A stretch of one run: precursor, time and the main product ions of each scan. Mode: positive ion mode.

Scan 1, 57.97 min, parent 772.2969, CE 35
VS 50-100%: m/z 754.314
S 20-50%: m/z 643.416
M 5-20%: m/z 274.149, 293.262, 499.199, 593.330, 625.288, 642.524, 722.281, 740.282
W 0-5%: m/z 265.284, 611.314, 697.263, 736.303

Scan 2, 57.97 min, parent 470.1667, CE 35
VS 50-100%: m/z 452.350
S 20-50%: m/z 292.320
M 5-20%: m/z 424.466
W 0-5%: m/z 274.239, 302.303, 423.306

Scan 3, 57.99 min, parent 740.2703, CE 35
VS 50-100%: m/z 611.310, 722.259
S 20-50%: m/z 433.283, 570.247, 593.335, 612.316, 665.307
M 5-20%: m/z 443.132, 508.333, 525.164, 594.350, 647.226, 666.425, 723.340
W 0-5%: m/z 434.362, 459.280, 495.207

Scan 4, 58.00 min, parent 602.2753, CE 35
VS 50-100%: m/z 584.277
S 20-50%: m/z 437.283, 455.296
M 5-20%: m/z 277.306, 473.265, 566.284
W 0-5%: m/z 257.129, 509.424, 527.332

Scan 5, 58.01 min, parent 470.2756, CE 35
VS 50-100%: m/z 452.295
S 20-50%: m/z 292.335
W 0-5%: m/z 274.328, 302.329, 423.240, 424.434

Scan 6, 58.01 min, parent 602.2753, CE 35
VS 50-100%: m/z 584.268, 585.268
S 20-50%: m/z 437.243, 438.267, 455.216
M 5-20%: m/z 257.130, 277.216, 456.283, 473.190, 474.326, 527.388
W 0-5%: m/z 231.082, 278.280, 510.371, 528.459, 566.409, 567.413

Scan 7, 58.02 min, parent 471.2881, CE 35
VS 50-100%: m/z 452.328, 454.376
S 20-50%: m/z 292.281, 453.337
M 5-20%: m/z 293.345, 325.358, 395.406, 424.376
W 0-5%: m/z 274.216, 302.280, 316.295, 423.197, 425.399

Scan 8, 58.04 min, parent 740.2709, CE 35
VS 50-100%: m/z 611.317, 722.287
S 20-50%: m/z 593.342, 665.320, 723.332
M 5-20%: m/z 433.275, 570.278, 594.355, 612.383, 647.258, 666.478
W 0-5%: m/z 434.279, 443.221, 508.322, 525.336

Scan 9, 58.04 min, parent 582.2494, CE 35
VS 50-100%: m/z 564.292
S 20-50%: m/z 435.260, 453.368, 507.347, 563.523
M 5-20%: m/z 257.147, 274.223, 307.179, 372.199, 386.293, 404.227, 412.266, 417.222, 418.202, 489.246, 546.323, 550.374
W 0-5%: m/z 452.712

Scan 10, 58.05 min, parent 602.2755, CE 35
VS 50-100%: m/z 584.300, 585.297
S 20-50%: m/z 437.256, 438.278, 455.208, 456.342
M 5-20%: m/z 257.026, 277.257, 473.147, 474.247
W 0-5%: m/z 231.066, 278.314, 509.326, 510.351, 527.338, 528.379, 566.435, 567.383

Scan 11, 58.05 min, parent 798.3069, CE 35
VS 50-100%: m/z 781.377, 782.433
S 20-50%: m/z 652.320, 653.379
M 5-20%: m/z 577.356, 651.444, 670.281, 671.347, 706.332
W 0-5%: m/z 635.320, 707.338, 737.477, 738.352

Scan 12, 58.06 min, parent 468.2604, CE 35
VS 50-100%: m/z 450.310
S 20-50%: m/z 318.210
M 5-20%: m/z 217.205, 290.238, 300.302, 367.263
W 0-5%: m/z 328.159, 336.262

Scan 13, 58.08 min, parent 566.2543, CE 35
VS 50-100%: m/z 548.381
S 20-50%: m/z 271.087, 419.301
M 5-20%: m/z 272.179, 388.378, 433.073, 437.343, 472.768, 473.433, 504.355, 547.368
W 0-5%: m/z 398.225, 401.324, 434.196, 436.317, 490.338, 491.273, 530.366

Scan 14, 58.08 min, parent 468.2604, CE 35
VS 50-100%: m/z 450.369
S 20-50%: m/z 290.222, 318.210
M 5-20%: m/z 217.130, 300.273, 367.177, 421.160
W 0-5%: m/z 328.213, 336.274

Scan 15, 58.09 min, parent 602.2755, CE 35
VS 50-100%: m/z 584.286, 585.268
S 20-50%: m/z 437.270, 455.236
M 5-20%: m/z 277.312, 438.280, 456.300, 473.238, 527.353
W 0-5%: m/z 231.153, 257.135, 474.310, 567.408

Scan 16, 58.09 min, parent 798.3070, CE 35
VS 50-100%: m/z 781.364, 782.322
S 20-50%: m/z 652.357, 653.380
M 5-20%: m/z 577.346, 578.386, 651.386, 670.328, 671.298, 706.292, 707.460, 738.392
W 0-5%: m/z 377.335, 507.295, 669.519, 737.394

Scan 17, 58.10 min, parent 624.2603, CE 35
VS 50-100%: m/z 606.243
M 5-20%: m/z 477.296

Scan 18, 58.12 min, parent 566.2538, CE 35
VS 50-100%: m/z 548.265
S 20-50%: m/z 419.250, 473.321
M 5-20%: m/z 271.095, 388.323, 433.124, 472.656, 504.355, 547.581
W 0-5%: m/z 272.160, 370.296, 398.228, 530.401

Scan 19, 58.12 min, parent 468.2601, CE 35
VS 50-100%: m/z 450.348
S 20-50%: m/z 318.174
M 5-20%: m/z 217.132, 290.172, 300.264, 367.250
W 0-5%: m/z 272.245, 336.358, 421.282

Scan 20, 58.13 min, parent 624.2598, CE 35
VS 50-100%: m/z 606.230
M 5-20%: m/z 477.311

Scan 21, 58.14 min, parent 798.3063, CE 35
VS 50-100%: m/z 781.335, 782.430
S 20-50%: m/z 652.350, 653.378
M 5-20%: m/z 577.322, 651.464, 670.313, 671.367, 706.311, 707.408, 737.461
W 0-5%: m/z 578.365, 738.453

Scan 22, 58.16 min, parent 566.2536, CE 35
VS 50-100%: m/z 548.266
S 20-50%: m/z 419.247, 473.304
M 5-20%: m/z 504.349, 530.319
W 0-5%: m/z 271.133, 370.334, 388.396, 398.203

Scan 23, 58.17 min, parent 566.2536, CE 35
VS 50-100%: m/z 548.255
S 20-50%: m/z 419.276
M 5-20%: m/z 473.282, 504.346
W 0-5%: m/z 388.367, 530.353, 549.310

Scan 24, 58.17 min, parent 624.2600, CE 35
VS 50-100%: m/z 606.276
M 5-20%: m/z 477.357

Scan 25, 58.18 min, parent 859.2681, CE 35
VS 50-100%: m/z 271.201, 519.222
M 5-20%: m/z 433.113, 611.256

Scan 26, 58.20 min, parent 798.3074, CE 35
VS 50-100%: m/z 780.322
S 20-50%: m/z 651.328
M 5-20%: m/z 576.314, 669.263, 705.322, 736.517

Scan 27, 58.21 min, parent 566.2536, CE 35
VS 50-100%: m/z 548.270
S 20-50%: m/z 419.291
M 5-20%: m/z 473.256, 504.379
W 0-5%: m/z 530.294

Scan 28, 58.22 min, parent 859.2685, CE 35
VS 50-100%: m/z 271.068, 519.199
M 5-20%: m/z 433.185, 611.305
W 0-5%: m/z 475.244

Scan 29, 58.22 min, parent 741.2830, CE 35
VS 50-100%: m/z 594.296, 723.347
S 20-50%: m/z 612.179
M 5-20%: m/z 275.240, 379.196, 396.217, 566.353, 576.378, 595.302, 724.411
W 0-5%: m/z 525.293, 577.361, 613.354

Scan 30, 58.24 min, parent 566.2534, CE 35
VS 50-100%: m/z 548.254
S 20-50%: m/z 419.276
M 5-20%: m/z 473.263, 504.327
W 0-5%: m/z 241.247, 370.311, 388.358, 530.384

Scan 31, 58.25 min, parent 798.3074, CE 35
VS 50-100%: m/z 651.319, 780.281
M 5-20%: m/z 576.339, 669.387, 705.292
W 0-5%: m/z 377.277, 736.436

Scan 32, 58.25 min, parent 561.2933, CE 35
VS 50-100%: m/z 389.236
M 5-20%: m/z 415.318
W 0-5%: m/z 407.090

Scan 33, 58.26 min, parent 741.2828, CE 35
VS 50-100%: m/z 594.326, 723.297
S 20-50%: m/z 612.184
M 5-20%: m/z 275.294, 379.066, 396.211, 566.335, 576.372, 595.443, 724.330
W 0-5%: m/z 307.181, 525.372, 565.305, 577.327

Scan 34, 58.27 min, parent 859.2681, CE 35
VS 50-100%: m/z 271.160, 519.123
M 5-20%: m/z 433.167, 611.294

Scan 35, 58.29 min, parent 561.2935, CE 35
VS 50-100%: m/z 389.271
M 5-20%: m/z 415.239
W 0-5%: m/z 407.018

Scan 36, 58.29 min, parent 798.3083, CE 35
VS 50-100%: m/z 651.322, 780.303
M 5-20%: m/z 576.269, 669.343, 705.368
W 0-5%: m/z 377.275, 723.337

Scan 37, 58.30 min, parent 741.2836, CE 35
VS 50-100%: m/z 594.289, 723.289
S 20-50%: m/z 612.256
M 5-20%: m/z 275.272, 379.059, 396.238, 525.326, 566.377, 576.362, 595.282, 724.394
W 0-5%: m/z 307.149, 565.325, 577.364

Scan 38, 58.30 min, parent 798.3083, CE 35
VS 50-100%: m/z 651.349, 780.333
M 5-20%: m/z 576.324, 652.346, 669.290, 705.249, 781.313
W 0-5%: m/z 377.133, 506.229, 670.370, 723.275, 736.361

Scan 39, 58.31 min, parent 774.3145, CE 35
VS 50-100%: m/z 613.224, 626.346, 627.339, 645.303, 699.431, 742.479
S 20-50%: m/z 595.308, 609.387, 644.344, 698.381, 755.324, 756.393
M 5-20%: m/z 431.260, 577.393, 625.464, 643.527, 724.354, 741.812

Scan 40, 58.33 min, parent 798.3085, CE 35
VS 50-100%: m/z 651.359, 780.339
M 5-20%: m/z 576.274, 652.326, 669.302, 705.385, 781.396
W 0-5%: m/z 377.291, 506.244, 723.286

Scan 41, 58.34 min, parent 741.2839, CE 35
VS 50-100%: m/z 595.333, 724.324
S 20-50%: m/z 594.432, 596.364, 613.271
M 5-20%: m/z 275.170, 276.197, 380.098, 396.170, 397.223, 566.295, 567.369, 577.401, 578.430, 612.470, 614.252, 725.299
W 0-5%: m/z 398.291

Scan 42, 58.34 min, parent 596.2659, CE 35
VS 50-100%: m/z 467.334
M 5-20%: m/z 521.270, 578.323
W 0-5%: m/z 321.167, 449.315

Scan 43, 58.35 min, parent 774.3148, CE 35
VS 50-100%: m/z 626.318, 627.330, 644.350, 645.301, 742.374
S 20-50%: m/z 595.347, 613.336, 625.638, 698.595, 699.392, 741.426, 755.239, 756.370
M 5-20%: m/z 431.340, 577.264, 609.279, 643.446, 724.439

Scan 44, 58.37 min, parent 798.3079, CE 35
VS 50-100%: m/z 651.384, 780.333
M 5-20%: m/z 377.218, 576.293, 669.347, 705.315, 781.391
W 0-5%: m/z 506.273, 652.328, 723.252

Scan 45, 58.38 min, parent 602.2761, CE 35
VS 50-100%: m/z 584.244
S 20-50%: m/z 437.244, 455.178
M 5-20%: m/z 277.268, 473.234, 527.416
W 0-5%: m/z 257.152, 509.360, 566.402

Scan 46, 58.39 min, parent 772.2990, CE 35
VS 50-100%: m/z 625.348, 643.254
S 20-50%: m/z 697.462, 754.321
M 5-20%: m/z 469.317, 722.336, 740.378
W 0-5%: m/z 540.286, 593.289, 598.330, 736.303

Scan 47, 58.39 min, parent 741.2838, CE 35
VS 50-100%: m/z 595.312, 724.314
S 20-50%: m/z 594.420, 596.304, 613.263, 725.326
M 5-20%: m/z 275.132, 276.264, 379.044, 380.062, 396.224, 397.263, 566.459, 567.361, 577.371, 578.309, 612.391, 614.380

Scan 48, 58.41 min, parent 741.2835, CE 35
VS 50-100%: m/z 594.339, 723.340
S 20-50%: m/z 612.232, 722.293
M 5-20%: m/z 275.283, 307.205, 379.097, 396.210, 525.227, 565.330, 566.373, 576.351, 593.488, 611.312
W 0-5%: m/z 433.329, 577.357, 665.360

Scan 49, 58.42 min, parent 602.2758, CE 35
VS 50-100%: m/z 584.271
S 20-50%: m/z 437.307, 455.250
M 5-20%: m/z 277.314, 473.197
W 0-5%: m/z 257.003, 509.431, 527.377, 566.312

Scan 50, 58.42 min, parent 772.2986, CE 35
VS 50-100%: m/z 625.315, 643.238
S 20-50%: m/z 697.367, 754.266
M 5-20%: m/z 740.295
W 0-5%: m/z 469.390, 540.336, 593.414, 598.364, 722.315

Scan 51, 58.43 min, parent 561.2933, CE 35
VS 50-100%: m/z 389.279
S 20-50%: m/z 390.352
M 5-20%: m/z 415.273
W 0-5%: m/z 406.974

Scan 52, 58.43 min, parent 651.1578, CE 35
VS 50-100%: m/z 271.091, 519.130
M 5-20%: m/z 433.174, 565.084
W 0-5%: m/z 403.124, 633.334

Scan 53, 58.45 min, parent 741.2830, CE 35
VS 50-100%: m/z 594.309, 722.334, 723.303
S 20-50%: m/z 396.195, 565.329, 593.462, 612.255
M 5-20%: m/z 275.190, 379.134, 433.282, 525.258, 566.335, 576.315, 611.288, 665.393
W 0-5%: m/z 307.235, 577.388

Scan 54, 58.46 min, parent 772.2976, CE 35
VS 50-100%: m/z 643.257
S 20-50%: m/z 625.247, 754.388
M 5-20%: m/z 697.399, 740.305
W 0-5%: m/z 469.357, 540.184, 593.335, 598.262, 722.398

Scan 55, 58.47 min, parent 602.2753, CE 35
VS 50-100%: m/z 584.276
S 20-50%: m/z 437.285, 455.264
M 5-20%: m/z 277.237, 473.276, 527.437, 566.353
W 0-5%: m/z 231.120, 257.094, 509.388

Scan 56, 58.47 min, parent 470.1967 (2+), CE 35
VS 50-100%: m/z 405.729
S 20-50%: m/z 332.625, 452.378
M 5-20%: m/z 292.310, 329.650, 341.304, 345.782, 354.231, 364.794, 406.379, 429.266, 432.716, 451.397, 461.868, 664.240, 681.324
W 0-5%: m/z 309.602, 395.238

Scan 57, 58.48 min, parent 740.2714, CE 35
VS 50-100%: m/z 722.252
S 20-50%: m/z 593.308
M 5-20%: m/z 565.293, 611.427, 665.409
W 0-5%: m/z 433.275, 566.460, 610.807, 647.366

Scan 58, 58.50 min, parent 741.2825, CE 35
VS 50-100%: m/z 594.300, 722.261
S 20-50%: m/z 723.311
M 5-20%: m/z 396.239, 565.321, 566.413, 576.329, 593.302, 611.288, 612.325
W 0-5%: m/z 275.283, 379.189, 665.328

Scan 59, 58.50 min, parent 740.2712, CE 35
VS 50-100%: m/z 722.238
M 5-20%: m/z 565.351, 593.257, 611.435, 665.390
W 0-5%: m/z 566.416

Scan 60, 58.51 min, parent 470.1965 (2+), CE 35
VS 50-100%: m/z 405.698
S 20-50%: m/z 332.650
M 5-20%: m/z 292.227, 345.605, 397.354, 408.178, 432.789, 442.277, 451.435, 452.423, 461.449, 664.361, 681.312, 810.397
W 0-5%: m/z 354.262, 364.730, 377.756, 674.330

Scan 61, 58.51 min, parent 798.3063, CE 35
VS 50-100%: m/z 652.350, 653.332, 781.357, 782.322
S 20-50%: m/z 651.563
M 5-20%: m/z 577.319, 578.379, 670.400, 671.423, 706.303, 707.375, 724.339, 780.738
W 0-5%: m/z 377.243, 507.319

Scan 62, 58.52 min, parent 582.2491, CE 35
VS 50-100%: m/z 435.290, 564.241
S 20-50%: m/z 434.439, 453.258, 563.492
M 5-20%: m/z 274.201, 275.229, 307.254, 325.234, 417.198, 452.284, 489.299, 506.338, 507.326, 546.358
W 0-5%: m/z 291.195, 299.232, 407.419

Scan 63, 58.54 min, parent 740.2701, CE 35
VS 50-100%: m/z 722.217
M 5-20%: m/z 565.327, 593.415, 611.313
W 0-5%: m/z 566.318, 665.407

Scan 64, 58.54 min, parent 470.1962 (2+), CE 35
VS 50-100%: m/z 405.681
S 20-50%: m/z 332.696
M 5-20%: m/z 292.125, 345.707, 354.236, 364.641, 374.288, 395.076, 432.772, 442.258, 451.324, 452.382, 664.384, 681.368, 810.427
W 0-5%: m/z 397.134, 461.180, 461.819

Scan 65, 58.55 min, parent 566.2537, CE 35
VS 50-100%: m/z 271.084, 548.325
S 20-50%: m/z 388.439, 419.295, 433.095
M 5-20%: m/z 241.132, 272.090, 434.062, 436.250, 437.303, 473.260, 491.400, 504.449, 547.393
W 0-5%: m/z 259.312, 273.196, 490.406, 530.308

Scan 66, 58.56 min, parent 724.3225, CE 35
VS 50-100%: m/z 417.235
S 20-50%: m/z 595.343
M 5-20%: m/z 389.341, 449.372, 549.396, 577.378, 594.313, 705.642, 706.319
W 0-5%: m/z 308.130, 400.377, 451.146, 538.284

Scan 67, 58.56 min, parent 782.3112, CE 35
VS 50-100%: m/z 653.258
M 5-20%: m/z 578.373, 635.340, 707.265, 764.437

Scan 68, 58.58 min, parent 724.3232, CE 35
VS 50-100%: m/z 417.226
M 5-20%: m/z 308.184, 340.305, 389.317, 577.393, 594.286, 595.380, 706.366
W 0-5%: m/z 538.278, 649.343, 705.378

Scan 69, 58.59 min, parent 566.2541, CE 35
VS 50-100%: m/z 271.029, 548.366
S 20-50%: m/z 272.059, 388.338, 419.289, 433.112, 436.278, 437.250, 547.732
M 5-20%: m/z 241.182, 370.167, 401.293, 434.060, 435.260, 473.364, 490.198, 491.232, 504.352

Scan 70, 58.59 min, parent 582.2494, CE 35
VS 50-100%: m/z 564.282
S 20-50%: m/z 435.339
M 5-20%: m/z 274.095, 325.223, 417.331, 434.480, 452.332, 453.346, 489.359, 506.446, 507.324, 546.348, 563.268
W 0-5%: m/z 273.284, 299.210, 300.288, 308.075, 407.390

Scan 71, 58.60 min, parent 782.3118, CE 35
VS 50-100%: m/z 653.436
M 5-20%: m/z 578.268, 635.320, 636.407, 652.812, 707.287, 764.391

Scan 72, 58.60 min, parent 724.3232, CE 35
VS 50-100%: m/z 417.273
M 5-20%: m/z 308.063, 418.277, 577.217, 595.276, 596.234, 706.371
W 0-5%: m/z 389.410, 400.350, 578.405, 707.444

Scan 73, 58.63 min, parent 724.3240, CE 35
VS 50-100%: m/z 417.281
M 5-20%: m/z 308.228, 400.357, 538.295, 577.330, 594.331, 595.383, 706.388
W 0-5%: m/z 340.386, 389.354

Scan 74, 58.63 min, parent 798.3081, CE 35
VS 50-100%: m/z 651.337, 780.421
M 5-20%: m/z 576.317, 669.339, 705.276, 779.746
W 0-5%: m/z 377.122, 506.318, 594.313, 668.133, 723.289, 762.363

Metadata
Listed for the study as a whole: Petroselinum crispum, blank sample
Mass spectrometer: LTQ-FT (Thermo Fisher Scientific)
Sample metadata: organism: Petroselinum crispum; cultivar: Paramount; tissue: root; treatment: cultivation shelf grown
Study: LC-MS analysis of parsley
Accession: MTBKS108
